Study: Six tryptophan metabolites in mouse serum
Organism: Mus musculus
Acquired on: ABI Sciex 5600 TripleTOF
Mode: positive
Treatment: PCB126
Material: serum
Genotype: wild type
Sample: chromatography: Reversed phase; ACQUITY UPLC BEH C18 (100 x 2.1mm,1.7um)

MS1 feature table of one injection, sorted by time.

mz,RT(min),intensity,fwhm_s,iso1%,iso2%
184.9863,16.16,1.0e3,24,-,-
757.5302,16.16,1.0e3,50,-,-
481.3379,16.16,9.6e2,31,-,-
387.1970,16.20,1.2e3,14,-,-
864.5306,16.20,9.1e2,10,-,-
476.3051,16.20,8.3e2,26,-,-
266.1721,16.20,8.1e2,19,-,-
195.1009,16.20,6.3e2,29,-,-
613.4154,16.20,5.2e2,19,-,-
625.3811,16.20,4.7e2,12,-,-
385.2929,16.28,1.9e3,7,-,-
341.2668,16.28,1.5e3,10,-,-
380.3379,16.28,1.1e3,10,-,-
503.3183,16.28,8.6e2,33,-,-
441.2981,16.32,1.2e3,10,-,-
348.1995,16.32,7.6e2,19,-,-
383.3313,16.36,1.7e3,10,41,-
357.1520,16.36,1.6e3,10,-,-
312.3267,16.36,1.3e3,31,-,-
640.3566,16.36,1.2e3,7,-,-
471.3364,16.36,6.2e2,38,-,-
542.3239,16.36,5.2e2,17,-,-
525.3275,16.36,5.0e2,19,-,-
619.3668,16.36,4.5e2,14,-,-
304.6556,16.39,1.5e3,10,-,-
305.1575,16.39,9.8e2,12,-,-
554.3596,16.39,7.8e2,38,-,-
565.3519,16.39,6.0e2,19,-,-
302.1632,16.39,5.8e2,43,-,-
613.4106,16.39,5.8e2,69,-,-
760.5452,16.39,5.7e2,24,-,-
390.2548,16.39,5.2e2,55,-,-
423.2969,16.39,4.7e2,21,-,-
418.2557,16.39,4.0e2,19,-,-
374.3035,16.43,2.2e3,10,-,-
510.3539,16.43,1.3e3,12,-,-
649.4142,16.43,1.1e3,19,46,-
612.4020,16.43,7.6e2,57,-,-
479.3245,16.43,6.8e2,33,-,-
313.3297,16.43,6.1e2,17,-,-
308.2072,16.43,5.9e2,24,-,-
557.3718,16.43,5.9e2,36,-,-
128.9601,16.43,5.8e2,19,-,-
772.5134,16.43,5.4e2,21,-,-
583.3709,16.43,5.2e2,26,-,-
519.3212,16.47,3.6e2,33,-,-
343.1717,16.51,1.2e3,26,-,-
448.0997,16.51,6.3e2,17,-,-
543.3918,16.51,5.9e2,17,-,-
379.2321,16.51,5.2e2,14,-,-
419.3156,16.51,4.5e2,21,-,-
816.6385,16.55,1.1e3,14,-,-
597.4194,16.55,9.1e2,17,-,-
388.2467,16.55,8.2e2,36,-,-
534.3337,16.55,4.0e2,29,-,-
333.1512,16.59,2.1e3,7,-,-
301.2029,16.59,1.4e3,14,-,-
447.0995,16.59,1.2e3,19,-,-
429.0903,16.59,8.4e2,24,-,-
436.2561,16.59,7.4e2,40,-,-
324.2012,16.59,7.0e2,26,-,-
801.5516,16.59,6.5e2,26,-,-
785.5236,16.59,6.3e2,36,-,-
299.2592,16.59,6.0e2,12,-,-
521.3400,16.59,5.9e2,26,-,-
584.4054,16.63,1.5e3,62,-,-
279.1827,16.63,1.4e3,12,-,-
353.1584,16.63,1.3e3,33,-,-
598.4229,16.63,1.3e3,10,-,-
396.2579,16.63,1.3e3,10,-,-
543.4003,16.63,1.1e3,10,-,-
432.2751,16.63,1.0e3,100,-,-
619.3737,16.63,8.8e2,14,-,-
236.1651,16.63,8.7e2,74,-,-
184.0582,16.63,8.6e2,97,-,-
730.4934,16.63,7.8e2,19,-,-
611.3684,16.63,7.8e2,31,-,-
287.1479,16.63,7.8e2,76,-,-
529.3772,16.63,7.2e2,33,-,-
457.2127,16.63,6.7e2,24,-,-
369.2688,16.63,6.6e2,40,-,-
305.2459,16.63,5.7e2,43,-,-
269.2853,16.63,5.4e2,12,-,-
243.8842,16.63,5.1e2,67,-,-
261.1324,16.63,4.5e2,57,-,-
315.1444,16.63,4.4e2,21,-,-
417.3012,16.63,3.6e2,26,-,-
437.2395,16.63,3.3e2,19,-,-
405.2920,16.67,1.6e3,17,-,-
367.3358,16.67,6.9e2,33,-,-
341.3601,16.67,6.4e2,76,-,-
465.3087,16.67,6.0e2,57,-,-
655.4639,16.67,6.0e2,36,-,-
461.2721,16.67,5.8e2,38,-,-
735.4511,16.67,5.8e2,26,-,-
525.3321,16.67,5.7e2,19,-,-
283.1743,16.67,5.4e2,17,-,-
78.9989,16.67,5.0e2,74,-,-
561.3268,16.67,5.0e2,45,-,-
581.3528,16.67,4.8e2,17,-,-
